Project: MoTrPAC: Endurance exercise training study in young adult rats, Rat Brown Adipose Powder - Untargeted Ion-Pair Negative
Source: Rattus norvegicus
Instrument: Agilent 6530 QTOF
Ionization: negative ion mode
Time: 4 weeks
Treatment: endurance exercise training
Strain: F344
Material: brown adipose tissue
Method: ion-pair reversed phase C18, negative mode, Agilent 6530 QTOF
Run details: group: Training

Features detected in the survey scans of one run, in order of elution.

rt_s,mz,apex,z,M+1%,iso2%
351,236.973,3.8e3,-,-,-
351,365.921,3.7e3,-,-,-
352,321.964,2.5e3,-,-,-
353,102.977,7.3e3,-,-,-
353,103.921,3.1e3,-,-,-
353,391.970,2.8e3,-,-,-
353,290.946,2.6e3,-,-,-
354,344.970,9.6e3,-,-,-
354,437.071,5.3e3,-,-,-
354,500.127,4.9e3,-,-,-
354,591.179,4.1e3,-,-,-
354,228.946,3.6e3,-,-,-
355,447.960,1.2e4,1,33,-
355,401.059,1.0e4,1,15,-
355,491.094,8.5e3,-,-,-
355,185.013,6.9e3,-,-,-
355,462.980,6.9e3,-,-,-
355,483.980,6.9e3,-,-,-
355,419.069,6.1e3,-,-,-
355,554.149,6.0e3,-,-,-
355,383.047,5.7e3,-,-,-
355,57.036,5.4e3,-,-,-
355,196.896,3.8e3,-,-,-
355,455.081,3.6e3,-,-,-
355,103.004,3.1e3,-,-,-
355,378.109,3.0e3,-,-,-
355,907.799,3.0e3,-,-,-
355,365.003,2.9e3,-,-,-
355,314.020,2.4e3,-,-,-
356,316.035,1.1e4,-,-,-
356,163.025,8.9e3,-,-,-
356,888.630,8.8e3,-,-,-
356,680.044,8.6e3,-,-,-
356,560.956,6.1e3,-,-,-
356,406.076,6.0e3,1,35,-
356,396.001,4.9e3,-,-,-
356,101.025,4.3e3,-,-,-
356,790.655,4.3e3,-,-,-
356,440.999,3.8e3,-,-,-
356,307.008,3.8e3,-,-,-
356,772.875,3.4e3,-,-,-
356,288.997,3.1e3,-,-,-
356,171.007,2.6e3,-,-,-
357,586.854,7.6e3,-,-,-
357,618.161,6.3e3,-,-,-
357,302.055,4.6e3,-,-,-
357,737.743,4.5e3,-,-,-
357,684.830,2.6e3,-,-,-
357,444.819,2.5e3,-,-,-
358,716.138,4.6e3,-,-,-
358,722.989,2.5e3,-,-,-
358,722.777,2.4e3,-,-,-
359,446.821,8.2e3,-,-,-
359,510.859,7.1e3,-,-,-
359,642.774,3.9e3,-,-,-
359,836.098,2.5e3,-,-,-
359,608.835,2.3e3,-,-,-
360,728.794,1.1e4,-,-,-
360,428.849,1.0e4,-,-,-
360,762.731,7.0e3,-,-,-
360,544.797,6.3e3,-,-,-
360,198.918,5.0e3,-,-,-
360,860.710,4.7e3,-,-,-
360,664.755,4.0e3,-,-,-
360,882.691,4.0e3,-,-,-
360,322.827,3.9e3,-,-,-
360,448.816,3.8e3,-,-,-
360,1017.967,3.6e3,1,30,-
360,320.825,3.5e3,-,-,-
360,319.826,3.1e3,-,-,-
360,316.829,3.0e3,-,-,-
360,420.804,2.9e3,-,-,-
360,826.770,2.8e3,-,-,-
360,426.022,2.8e3,-,-,-
360,956.678,2.8e3,-,-,-
360,764.730,2.7e3,-,-,-
360,876.677,2.7e3,-,-,-
360,566.779,2.6e3,-,-,-
360,974.649,2.6e3,-,-,-
360,862.706,2.6e3,-,-,-
360,546.794,2.3e3,-,-,-
360,884.687,2.3e3,-,-,-
361,434.864,9.3e3,-,-,-
361,646.784,8.5e3,-,-,-
361,388.066,8.0e3,1,15,-
361,962.695,4.7e3,-,-,-
361,848.752,4.5e3,-,-,-
361,980.667,3.7e3,-,-,-
361,800.002,3.5e3,-,-,-
361,611.144,3.1e3,1,27,-
362,290.088,3.5e3,-,-,-
362,330.872,2.4e3,-,-,-
363,750.776,6.9e3,-,-,-
363,864.719,5.5e3,-,-,-
363,652.800,5.0e3,-,-,-
363,766.742,3.7e3,-,-,-
363,336.887,3.4e3,-,-,-
364,456.011,1.0e4,1,36,72
364,137.892,7.2e3,-,-,-
364,99.926,5.1e3,-,-,-
364,548.809,3.9e3,-,-,-
365,132.900,9.9e3,-,-,-
368,399.948,1.1e4,1,37,74
368,155.866,3.2e3,-,-,-
368,403.944,2.3e3,-,-,-
369,153.868,3.8e3,-,-,-
371,72.943,8.6e3,-,-,-
371,270.796,3.6e3,-,-,-
371,356.098,2.8e3,-,-,-
371,472.006,2.4e3,1,40,65
372,436.944,3.5e3,1,37,79
373,70.947,1.1e4,-,-,-
374,476.958,8.7e3,-,-,-
374,574.935,2.6e3,-,-,-
374,596.916,2.3e3,-,-,-
374,498.941,2.3e3,-,-,-
375,758.969,4.7e3,1,19,-
375,736.987,4.1e3,1,24,-
375,1018.996,3.8e3,-,-,-
375,856.948,2.4e3,-,-,-
377,1077.059,5.2e3,1,32,18
377,1181.051,4.4e3,1,35,16
377,592.975,4.2e3,-,-,-
377,1039.110,3.8e3,1,28,-
377,1175.035,3.7e3,1,36,-
377,359.950,3.1e3,1,37,-
377,1012.982,3.1e3,1,20,-
377,138.980,2.3e3,-,-,-
378,823.044,1.0e4,1,25,12
378,921.022,1.0e4,1,25,12
378,378.981,9.7e3,-,-,-
378,817.032,8.7e3,1,23,15
378,915.005,7.0e3,1,17,-
378,78.959,6.1e3,-,-,-
378,525.071,5.8e3,-,-,-
378,899.040,5.8e3,1,23,-
378,316.981,5.5e3,-,-,-
378,654.977,5.1e3,1,19,-
378,936.987,4.9e3,-,-,-
378,660.992,4.6e3,1,19,-
378,199.001,4.5e3,-,-,-
378,557.004,4.1e3,-,-,-
378,598.992,3.9e3,-,-,-
378,217.003,3.4e3,-,-,-
378,281.004,3.3e3,-,-,-
378,1197.018,3.2e3,1,45,-
378,1099.043,3.0e3,1,33,22
378,1034.964,3.0e3,-,-,-
378,752.953,2.9e3,1,24,-
378,943.005,2.8e3,-,-,-
378,1040.979,2.5e3,-,-,-
378,839.013,2.3e3,-,-,-
379,1051.946,8.9e3,1,35,-
379,1037.931,7.2e3,1,41,-
379,341.025,6.0e3,-,-,-
379,1017.969,5.4e3,-,-,-
379,983.004,2.7e3,-,-,-
380,247.013,3.6e3,-,-,-
381,647.030,2.3e3,-,-,-
385,477.032,3.7e3,1,21,-
387,128.035,6.4e3,-,-,-
387,313.052,6.3e3,-,-,-
387,406.317,3.2e3,-,-,-
387,325.008,2.9e3,-,-,-
387,531.062,2.4e3,-,-,-
388,234.976,9.5e3,-,-,-
388,277.024,8.6e3,1,13,-
388,419.048,7.6e3,1,15,-
388,314.981,3.9e3,-,-,-
388,589.047,2.4e3,-,-,-
389,359.027,6.3e3,-,-,-
389,389.038,5.6e3,-,-,-
389,346.990,4.8e3,-,-,-
389,483.048,4.1e3,-,-,-
389,426.993,3.4e3,-,-,-
389,441.028,3.0e3,-,-,-
389,320.996,2.7e3,-,-,-
389,387.006,2.4e3,-,-,-
389,448.978,2.4e3,-,-,-
389,501.050,2.3e3,-,-,-
389,428.995,2.3e3,-,-,-
390,247.014,8.7e3,-,-,-
390,329.016,6.4e3,-,-,-
390,204.965,5.8e3,-,-,-
390,171.027,5.2e3,-,-,-
390,336.962,3.7e3,-,-,-
390,444.961,2.9e3,-,-,-
390,146.983,2.7e3,-,-,-
390,450.975,2.6e3,-,-,-
390,342.978,2.5e3,-,-,-
390,208.983,2.3e3,-,-,-
390,396.984,2.3e3,-,-,-
391,287.052,6.1e3,-,-,-
391,286.968,3.7e3,-,-,-
391,111.020,3.5e3,-,-,-
391,411.021,3.4e3,-,-,-
391,453.035,3.0e3,-,-,-
391,368.971,3.0e3,-,-,-
391,354.935,2.8e3,-,-,-
391,335.034,2.7e3,-,-,-
392,306.951,3.8e3,-,-,-
392,1037.933,3.7e3,-,-,-
392,305.023,2.9e3,-,-,-
392,264.903,2.7e3,-,-,-
392,418.965,2.6e3,-,-,-
392,453.004,2.4e3,-,-,-
393,229.012,7.7e3,-,-,-
393,398.980,4.1e3,-,-,-
393,348.972,3.7e3,-,-,-
393,463.012,3.3e3,-,-,-
393,99.926,3.1e3,-,-,-
393,498.991,3.0e3,-,-,-
394,236.971,4.7e3,-,-,-
394,401.046,4.1e3,-,-,-
394,236.948,3.2e3,-,-,-
394,328.939,2.6e3,-,-,-
394,349.053,2.3e3,-,-,-
395,388.956,5.5e3,-,-,-
395,489.042,4.9e3,-,-,-
395,311.014,4.7e3,-,-,-
395,476.956,4.6e3,-,-,-
395,408.991,4.5e3,-,-,-
395,387.014,4.1e3,-,-,-
395,400.969,3.4e3,-,-,-
395,490.994,3.2e3,-,-,-
395,669.019,3.2e3,-,-,-
395,460.982,2.9e3,-,-,-
395,520.995,2.5e3,-,-,-
395,456.995,2.4e3,-,-,-
395,404.972,2.4e3,-,-,-
396,299.006,8.3e3,-,-,-
396,281.004,6.8e3,-,-,-
396,571.045,5.3e3,-,-,-
396,438.994,4.7e3,-,-,-
396,476.961,4.2e3,-,-,-
396,363.011,4.0e3,-,-,-
396,374.992,4.0e3,-,-,-
396,132.923,3.7e3,-,-,-
396,340.994,3.6e3,-,-,-
396,469.007,3.4e3,-,-,-
396,445.011,3.3e3,-,-,-
396,579.074,3.2e3,-,-,-
396,242.965,2.9e3,-,-,-
396,194.939,2.7e3,-,-,-
396,160.962,2.7e3,-,-,-
396,480.985,2.5e3,-,-,-
396,511.021,2.5e3,-,-,-
396,266.959,2.4e3,-,-,-
396,831.071,2.4e3,-,-,-
396,319.043,2.3e3,-,-,-
397,341.025,9.9e3,1,12,-
397,316.980,6.9e3,-,-,-
397,547.054,6.8e3,-,-,-
397,200.955,5.5e3,-,-,-
397,276.941,5.4e3,-,-,-
397,364.967,4.4e3,-,-,-
397,555.084,4.2e3,-,-,-
397,346.296,3.8e3,1,39,-
397,385.000,3.8e3,-,-,-
397,318.975,3.3e3,-,-,-
397,282.958,3.2e3,-,-,-
397,393.017,3.2e3,-,-,-
397,250.993,3.1e3,-,-,-
397,347.047,2.9e3,-,-,-
397,645.027,2.7e3,-,-,-
397,190.974,2.6e3,-,-,-
397,823.045,2.6e3,-,-,-
398,378.981,1.2e4,-,-,-
398,381.008,5.7e3,1,22,-
398,660.995,4.6e3,-,-,-
398,758.969,2.8e3,-,-,-
398,667.013,2.7e3,-,-,-
398,943.002,2.3e3,-,-,-
399,283.068,9.8e3,-,-,-
399,59.014,7.0e3,-,-,-
399,141.017,6.9e3,-,-,-
399,381.038,5.3e3,-,-,-
399,543.095,4.9e3,-,-,-
399,260.026,4.5e3,-,-,-
399,399.027,4.2e3,-,-,-
399,509.085,4.1e3,-,-,-
399,491.111,3.9e3,-,-,-
399,422.996,3.5e3,-,-,-
399,498.940,3.2e3,-,-,-
399,196.895,3.0e3,-,-,-
399,515.103,2.7e3,-,-,-
399,507.075,2.5e3,-,-,-
399,391.082,2.4e3,-,-,-
399,767.108,2.3e3,-,-,-
400,130.944,1.0e4,1,17,-
400,407.173,9.9e3,-,-,-
400,443.074,9.8e3,1,23,40
400,323.041,8.2e3,-,-,-
400,249.055,6.2e3,-,-,-
400,505.140,6.2e3,-,-,-
400,315.096,4.8e3,-,-,-
400,301.056,4.7e3,-,-,-
400,367.088,4.3e3,-,-,-
400,409.167,4.2e3,-,-,-
400,307.068,4.2e3,-,-,-
400,605.051,4.1e3,-,-,-
400,225.065,4.0e3,-,-,-
400,543.047,3.8e3,-,-,-
400,92.929,3.8e3,-,-,-
400,271.037,3.5e3,-,-,-
400,423.023,3.4e3,-,-,-
400,587.142,3.4e3,-,-,-
400,501.063,3.3e3,-,-,-
400,405.041,3.2e3,-,-,-
400,583.061,2.9e3,-,-,-
400,442.996,2.9e3,-,-,-
400,263.037,2.7e3,-,-,-
400,392.964,2.7e3,-,-,-
400,611.143,2.5e3,-,-,-
400,505.000,2.5e3,-,-,-
400,599.035,2.5e3,-,-,-
400,117.928,2.5e3,-,-,-
400,545.046,2.4e3,-,-,-
401,379.043,5.6e3,-,-,-
401,116.051,3.0e3,-,-,-
402,103.040,5.3e3,-,-,-
402,385.049,3.8e3,-,-,-
402,461.046,3.7e3,-,-,-
402,401.023,3.0e3,-,-,-
402,495.046,2.5e3,-,-,-
403,253.009,1.2e4,-,-,-
403,397.079,1.1e4,-,-,-
403,484.960,7.6e3,-,-,-
403,421.068,6.0e3,-,-,-
403,550.994,5.9e3,-,-,-
403,274.992,5.8e3,-,-,-
403,473.067,4.7e3,1,22,-
403,335.012,4.5e3,-,-,-
403,253.049,4.3e3,-,-,-
403,647.014,4.3e3,-,-,-
403,713.048,3.8e3,-,-,-
403,283.021,3.6e3,-,-,-
403,585.056,3.3e3,-,-,-
403,907.043,2.9e3,-,-,-
403,672.941,2.8e3,-,-,-
403,834.993,2.6e3,-,-,-
403,399.074,2.4e3,-,-,-
403,678.958,2.3e3,-,-,-
404,386.985,1.0e4,-,-,-
404,286.947,8.8e3,-,-,-
404,268.978,8.7e3,-,-,-
404,819.028,8.1e3,-,-,-
404,656.974,6.3e3,-,-,-
404,940.975,4.4e3,-,-,-
404,1007.009,3.9e3,-,-,-
404,844.956,3.7e3,-,-,-
404,1038.948,3.6e3,-,-,-
404,850.970,3.4e3,-,-,-
404,650.961,3.4e3,-,-,-
404,420.922,3.2e3,-,-,-
404,885.062,3.0e3,-,-,-
404,478.946,2.8e3,-,-,-
404,641.002,2.6e3,-,-,-
404,363.032,2.3e3,-,-,-
405,991.041,1.2e4,1,29,-
405,1179.021,6.3e3,1,48,29
405,328.996,6.2e3,-,-,-
405,1185.036,5.7e3,-,-,-
405,574.966,5.2e3,-,-,-
405,1016.969,5.0e3,1,37,21
405,380.975,4.7e3,-,-,-
405,178.885,3.9e3,-,-,-
405,1022.982,3.9e3,-,-,-
405,813.015,3.1e3,-,-,-
405,1034.942,3.1e3,1,33,40
405,570.282,2.9e3,-,-,-
405,1079.056,2.6e3,-,-,-
405,466.902,2.3e3,-,-,-
406,634.992,1.2e4,-,-,-
406,570.954,1.2e4,1,18,41
406,914.982,1.1e4,1,21,53
406,398.940,1.1e4,-,-,-
406,1108.976,1.1e4,1,31,49
406,742.968,1.0e4,1,24,-
406,746.979,8.3e3,1,22,-
406,250.973,7.8e3,-,-,-
406,828.989,7.3e3,1,18,-
406,936.963,6.0e3,-,-,-
406,1194.996,5.1e3,1,27,53
406,822.973,5.0e3,-,-,-
406,470.900,4.9e3,-,-,-
406,994.986,4.8e3,1,25,-
406,985.023,4.8e3,-,-,-
406,1083.988,4.7e3,1,32,-
406,400.936,4.7e3,-,-,-
406,1163.052,4.5e3,-,-,-
406,468.901,4.2e3,1,50,-
406,1001.001,4.1e3,-,-,-
406,1188.983,4.1e3,-,-,-
406,1130.958,4.1e3,1,38,-
406,288.944,3.9e3,-,-,-
406,881.039,3.8e3,-,-,-
406,467.901,3.8e3,-,-,-
406,1157.037,3.3e3,1,45,-
406,642.915,3.2e3,-,-,-
